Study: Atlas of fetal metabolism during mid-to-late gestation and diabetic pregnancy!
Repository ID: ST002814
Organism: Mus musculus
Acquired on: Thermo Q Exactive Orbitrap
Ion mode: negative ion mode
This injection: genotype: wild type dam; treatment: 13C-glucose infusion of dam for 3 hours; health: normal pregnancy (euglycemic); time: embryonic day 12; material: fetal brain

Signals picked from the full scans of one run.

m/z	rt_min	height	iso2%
928.2099	10.13	5.0e4	-
611.5383	10.13	5.0e4	-
307.1505	10.13	4.2e4	-
966.2059	10.13	4.2e4	-
822.2310	10.13	4.2e4	-
152.7870	10.13	3.4e4	-
623.1243	10.13	3.0e4	-
318.0931	10.13	3.0e4	-
978.1979	10.13	2.9e4	-
630.1174	10.13	2.8e4	-
70.3483	10.13	2.8e4	-
304.0604	10.13	2.3e4	-
272.0881	10.13	2.3e4	-
622.1273	10.13	2.2e4	-
184.9349	10.13	2.0e4	-
184.9684	10.13	2.0e4	-
152.5334	10.13	2.0e4	-
182.9762	10.13	1.9e4	-
281.2480	10.13	1.7e4	-
671.1176	10.13	1.6e4	-
185.1537	10.13	1.6e4	-
94.9821	10.13	1.4e4	-
74.0233	10.13	1.3e4	-
320.0614	10.19	1.5e5	-
588.0733	10.19	1.4e5	15
744.0822	10.19	1.2e5	-
356.3864	10.19	9.5e4	-
371.5374	10.19	8.8e4	-
175.9974	10.19	8.6e4	-
182.9380	10.19	7.3e4	-
321.0649	10.19	6.0e4	-
267.0382	10.19	4.4e4	-
132.9937	10.19	4.3e4	-
205.0342	10.19	4.2e4	-
312.0067	10.19	3.5e4	-
293.5335	10.19	3.2e4	-
275.0877	10.19	3.1e4	-
254.9809	10.19	2.5e4	-
682.1120	10.19	2.3e4	-
88.9892	10.19	2.1e4	-
677.0899	10.19	1.8e4	-
179.0185	10.19	1.5e4	-
591.0834	10.19	1.3e4	-
262.9527	10.24	2.2e5	-
610.1115	10.24	1.5e5	-
209.9749	10.24	9.1e4	-
270.9385	10.24	8.7e4	-
200.9644	10.24	7.3e4	-
287.9527	10.24	7.1e4	-
366.9260	10.24	6.2e4	-
110.9686	10.24	5.2e4	-
465.9808	10.24	4.9e4	-
340.9298	10.24	4.8e4	-
714.2427	10.24	4.8e4	-
304.5524	10.24	4.7e4	-
88.9957	10.24	4.1e4	-
554.1212	10.24	3.5e4	-
156.0037	10.24	3.3e4	-
289.9486	10.24	3.2e4	-
89.0089	10.24	3.1e4	-
348.9150	10.24	2.9e4	-
269.9421	10.24	2.2e4	-
304.0782	10.24	2.0e4	-
201.0397	10.24	1.8e4	-
116.9815	10.24	1.6e4	-
201.1347	10.30	1.1e5	-
186.9639	10.30	9.1e4	-
390.9804	10.30	4.2e4	-
228.9203	10.30	3.9e4	-
243.4715	10.30	2.2e4	-
182.9437	10.30	2.0e4	-
290.9459	10.30	1.8e4	-
138.9862	10.30	1.8e4	-
365.9296	10.30	1.6e4	-
169.9840	10.35	1.8e5	-
246.0613	10.35	1.2e5	-
247.0565	10.35	1.1e5	-
208.9365	10.35	5.5e4	-
244.9518	10.35	5.4e4	-
247.9618	10.35	2.8e4	-
395.0868	10.35	2.6e4	-
99.0073	10.35	2.1e4	-
229.0459	10.35	2.0e4	-
389.9843	10.35	1.7e4	-
189.0395	10.35	1.5e4	-
136.9482	10.35	1.4e4	-
267.9521	10.41	1.8e5	-
348.9018	10.41	1.2e5	-
344.0284	10.41	1.1e5	-
216.9176	10.41	7.6e4	-
308.0473	10.41	7.3e4	-
158.9332	10.41	7.0e4	-
272.9213	10.41	5.9e4	-
271.9243	10.41	5.3e4	-
232.8826	10.41	3.8e4	-
194.9051	10.41	3.6e4	-
176.9321	10.41	3.3e4	-
330.8914	10.41	3.3e4	-
238.8908	10.41	3.2e4	-
175.9361	10.41	3.0e4	-
136.9387	10.41	2.6e4	-
152.9163	10.41	2.6e4	-
134.9146	10.41	2.6e4	-
218.9434	10.41	2.6e4	-
238.9001	10.41	2.4e4	-
253.9138	10.41	2.4e4	-
136.9513	10.41	2.4e4	-
374.8980	10.41	2.3e4	-
196.9306	10.47	1.1e5	-
195.9259	10.47	1.0e5	-
272.9138	10.47	7.4e4	-
94.9916	10.47	6.2e4	-
306.9972	10.47	5.6e4	-
254.9032	10.47	5.4e4	-
282.9527	10.47	4.9e4	-
97.9581	10.47	4.9e4	-
275.0169	10.47	2.8e4	-
304.9814	10.47	2.6e4	-
254.9904	10.52	4.8e4	-
624.8877	10.52	3.2e4	-
505.4580	10.52	2.1e4	-
96.9613	10.52	1.6e4	-
346.5203	10.52	1.3e4	-
290.9934	10.58	1.4e5	-
493.9447	10.58	1.3e5	-
507.9387	10.58	1.3e5	-
253.4665	10.58	1.1e5	-
509.9457	10.58	9.7e4	17
508.9423	10.58	9.4e4	-
252.9595	10.58	7.8e4	-
254.4697	10.58	7.5e4	-
240.9762	10.58	6.8e4	-
520.9054	10.58	6.5e4	-
291.9967	10.58	6.1e4	-
522.9398	10.58	5.7e4	-
542.9272	10.58	5.1e4	-
200.9925	10.58	4.6e4	-
323.0275	10.58	4.5e4	-
586.0594	10.58	4.0e4	-
496.4525	10.58	3.7e4	-
505.4333	10.58	3.6e4	-
158.9237	10.58	3.6e4	-
408.0107	10.58	3.2e4	-
392.9025	10.58	3.1e4	-
300.9496	10.58	2.7e4	-
406.0038	10.58	2.5e4	-
445.0260	10.58	2.4e4	-
482.6812	10.58	2.1e4	-
564.9092	10.58	1.9e4	-
407.0072	10.58	1.8e4	-
483.2482	10.58	1.6e4	-
157.0606	10.58	1.5e4	-
131.0246	10.63	1.7e5	-
177.0216	10.63	1.7e5	-
191.0486	10.63	1.4e5	-
526.9089	10.63	8.5e4	20
290.9670	10.63	6.6e4	-
273.4643	10.63	5.2e4	-
111.0185	10.63	5.1e4	-
265.4669	10.63	4.8e4	-
602.9015	10.63	4.4e4	-
178.0249	10.63	4.3e4	-
190.9824	10.63	3.8e4	-
560.9364	10.63	2.7e4	-
482.9963	10.63	2.6e4	-
184.9882	10.63	2.5e4	-
447.0328	10.63	2.3e4	-
194.0579	10.63	2.0e4	-
542.8877	10.63	2.0e4	-
173.0327	10.63	2.0e4	-
296.9994	10.69	1.7e5	-
113.0140	10.69	1.6e5	-
191.0277	10.69	1.4e5	-
85.0280	10.69	1.2e5	-
293.9967	10.69	1.1e5	24
132.0280	10.69	8.1e4	-
114.0174	10.69	7.0e4	-
298.0029	10.69	6.4e4	-
371.9735	10.69	6.3e4	-
86.0313	10.69	5.7e4	-
191.0070	10.69	4.8e4	-
192.0295	10.69	4.6e4	-
88.0105	10.69	3.7e4	-
217.0147	10.69	3.6e4	-
604.0679	10.69	3.5e4	-
450.9468	10.69	3.4e4	-
191.0328	10.69	3.0e4	-
299.0058	10.69	2.5e4	-
310.9671	10.69	2.4e4	-
610.0882	10.69	2.4e4	-
87.0347	10.69	2.3e4	-
215.9987	10.69	2.3e4	-
89.0138	10.69	2.1e4	-
133.0169	10.69	2.1e4	-
246.9764	10.69	2.0e4	-
115.0208	10.69	1.9e4	-
292.9735	10.69	1.8e4	-
126.9874	10.69	1.6e4	-
463.9981	10.69	1.4e4	-
218.0184	10.69	1.4e4	-
143.0112	10.69	1.3e4	-
96.9700	10.69	1.3e4	-
212.9882	10.75	1.5e5	-
230.9988	10.75	1.2e5	-
87.0072	10.75	1.1e5	-
182.9350	10.75	1.1e5	-
213.0006	10.75	1.0e5	-
374.9762	10.75	9.9e4	17
192.9953	10.75	8.4e4	-
193.0975	10.75	6.2e4	-
214.9949	10.75	5.9e4	-
193.0160	10.75	5.7e4	-
213.9920	10.75	5.1e4	-
233.0058	10.75	4.7e4	-
232.0023	10.75	4.7e4	-
214.0040	10.75	4.0e4	-
184.9316	10.75	3.4e4	-
366.0256	10.75	3.3e4	-
252.9811	10.75	3.0e4	-
193.9989	10.75	2.7e4	-
94.9690	10.75	2.3e4	-
194.1014	10.75	2.2e4	-
216.0108	10.75	1.9e4	-
606.0745	10.75	1.8e4	-
232.9966	10.75	1.6e4	-
169.9929	10.75	1.2e4	-
100.0390	10.75	1.2e4	-
191.0114	10.80	1.6e5	-
262.0562	10.80	8.7e4	-
190.9504	10.80	8.4e4	-
182.9878	10.80	8.2e4	-
193.0179	10.80	5.2e4	-
192.0134	10.80	4.4e4	-
191.0543	10.80	4.3e4	-
215.0079	10.80	4.3e4	-
234.9829	10.80	3.9e4	-
191.0043	10.80	3.3e4	-
310.9777	10.80	2.8e4	-
193.0612	10.80	2.0e4	-
154.9642	10.80	2.0e4	-
193.0134	10.80	1.9e4	-
369.0357	10.80	1.8e4	-
192.0579	10.80	1.8e4	-
74.0233	10.80	1.5e4	-
193.0091	10.80	1.3e4	-
190.9485	10.85	1.8e5	-
345.0080	10.85	1.6e5	-
191.0460	10.85	1.3e5	-
182.8981	10.85	1.2e5	-
339.9911	10.85	9.2e4	-
192.9547	10.85	7.5e4	-
191.9520	10.85	6.2e4	-
193.0535	10.85	5.7e4	-
192.0501	10.85	4.7e4	-
184.8941	10.85	3.8e4	-
190.9941	10.85	3.2e4	-
193.9575	10.85	3.0e4	-
192.0898	10.85	2.5e4	-
526.9270	10.85	2.4e4	-
209.0085	10.85	1.7e4	-
170.4945	10.85	1.6e4	-
137.0255	10.85	1.6e4	-
341.9979	10.91	1.3e5	24
340.9945	10.91	9.3e4	-
264.9747	10.91	8.9e4	-
402.0099	10.91	8.4e4	-
175.0236	10.91	7.7e4	-
192.9980	10.91	3.2e4	-
493.4520	10.91	3.1e4	-
183.0030	10.91	3.0e4	-
191.9944	10.91	2.5e4	-
171.9995	10.91	2.3e4	-
244.0456	10.91	1.9e4	-
299.4628	10.91	1.4e4	-
363.9801	10.91	1.3e4	-
503.9444	10.97	2.3e5	-
260.4744	10.97	7.7e4	-
525.9245	10.97	3.9e4	-
484.9854	10.97	3.5e4	-
300.4574	10.97	3.4e4	-
139.0135	10.97	2.9e4	-
486.9925	10.97	2.8e4	-
521.9555	10.97	2.8e4	-
139.9976	10.97	1.9e4	-
579.9525	10.97	1.8e4	-
366.9900	10.97	1.7e4	-
525.9415	10.97	1.6e4	-
286.0675	11.03	7.2e4	-
326.0598	11.03	6.1e4	-
402.0549	11.03	4.7e4	-
252.4679	11.03	3.9e4	-
185.0268	11.03	3.7e4	-
205.0340	11.03	3.3e4	-
249.1446	11.03	1.3e4	-
128.0703	11.03	1.2e4	-
115.0022	11.09	9.7e4	-
189.1237	11.09	3.1e4	-
130.0314	11.09	2.7e4	-
462.0657	11.09	2.2e4	-
348.0417	11.09	2.2e4	-
248.0227	11.14	3.3e4	-
237.0908	11.14	1.7e4	-
422.0867	11.20	1.1e5	-
116.9815	11.20	5.5e4	-
216.9274	11.20	3.0e4	-
432.9696	11.20	2.7e4	-
251.0404	11.20	1.9e4	-
171.0756	11.20	1.5e4	-
131.0812	11.26	1.5e5	-
161.0079	11.26	1.1e5	-
183.0266	11.26	6.5e4	-
247.9629	11.26	4.7e4	-
386.0326	11.26	3.4e4	-
464.0966	11.26	1.7e4	-
136.9608	11.31	3.3e4	-
305.0471	11.31	2.4e4	-
161.8928	11.31	2.4e4	-
336.0566	11.31	2.4e4	-
149.9853	11.31	1.7e4	-
197.0083	11.31	1.4e4	-
238.8693	11.38	1.8e5	-
237.8704	11.38	1.7e5	-
234.8714	11.38	1.5e5	-
236.8696	11.38	1.0e5	-
242.8721	11.38	9.9e4	-
239.8707	11.38	9.4e4	-
158.9427	11.38	6.4e4	-
162.8921	11.38	6.4e4	-
318.8475	11.38	5.1e4	-
160.8913	11.38	4.5e4	-
316.8468	11.38	3.7e4	-
159.8927	11.38	3.4e4	-
315.8475	11.38	3.3e4	-
312.8485	11.38	3.3e4	-
156.8936	11.38	3.1e4	-
139.0057	11.38	2.3e4	-
320.8498	11.38	2.3e4	-
317.8474	11.38	2.2e4	-
164.8942	11.38	2.1e4	-
158.8918	11.38	2.1e4	-
314.8471	11.38	2.0e4	-
208.9338	11.38	1.6e4	-
241.8694	11.38	1.3e4	-
163.9979	11.38	1.3e4	-
411.0887	11.43	2.9e4	-
302.0510	11.43	2.7e4	-
196.9277	11.43	2.5e4	-
95.0035	11.43	2.2e4	-
286.0126	11.43	2.0e4	-
168.9897	11.49	5.1e4	-
360.9701	11.49	4.2e4	-
137.0262	11.49	1.7e4	-
218.0297	11.55	1.3e5	-
585.0457	11.55	1.0e5	-
582.0356	11.55	6.3e4	-
497.0643	11.55	6.1e4	-
220.0364	11.55	5.0e4	-
601.0084	11.55	4.8e4	-
219.0329	11.55	4.1e4	-
584.0423	11.55	3.3e4	-
289.0093	11.55	2.9e4	-
156.0037	11.55	2.7e4	-
187.1192	11.55	2.3e4	-
174.0394	11.55	2.2e4	-
622.9904	11.55	1.9e4	-
330.9009	11.55	1.4e4	-
234.9130	11.55	1.3e4	-
148.0513	11.55	1.2e4	-
252.9237	11.60	4.2e4	-
559.9282	11.60	1.9e4	-
548.9669	11.60	1.8e4	-
547.9643	11.60	1.4e4	-
271.4724	11.67	1.3e5	-
233.0296	11.67	4.5e4	-
524.9920	11.67	3.8e4	-
565.9306	11.67	3.6e4	-
183.0312	11.67	3.5e4	-
526.9987	11.67	3.5e4	-
196.8940	11.67	3.2e4	-
236.0395	11.67	2.8e4	-
145.0129	11.67	2.5e4	-
525.9950	11.67	2.4e4	-
235.0362	11.67	2.1e4	-
234.0329	11.67	1.7e4	-
159.1127	11.72	4.0e4	-
173.0354	11.72	3.6e4	-
171.0287	11.72	3.6e4	-
194.8950	11.72	1.9e4	-
172.0320	11.72	1.8e4	-
116.9226	11.78	1.9e4	-
182.9273	11.78	1.6e4	-
174.9167	11.78	1.4e4	-
273.8904	11.78	1.4e4	-
143.9142	11.84	5.8e4	-
140.9815	11.84	4.3e4	-
216.8529	11.84	3.2e4	-
116.9309	11.84	1.5e4	-
214.9386	11.84	1.3e4	-
127.0387	11.84	1.3e4	-
196.9023	11.90	1.1e5	-
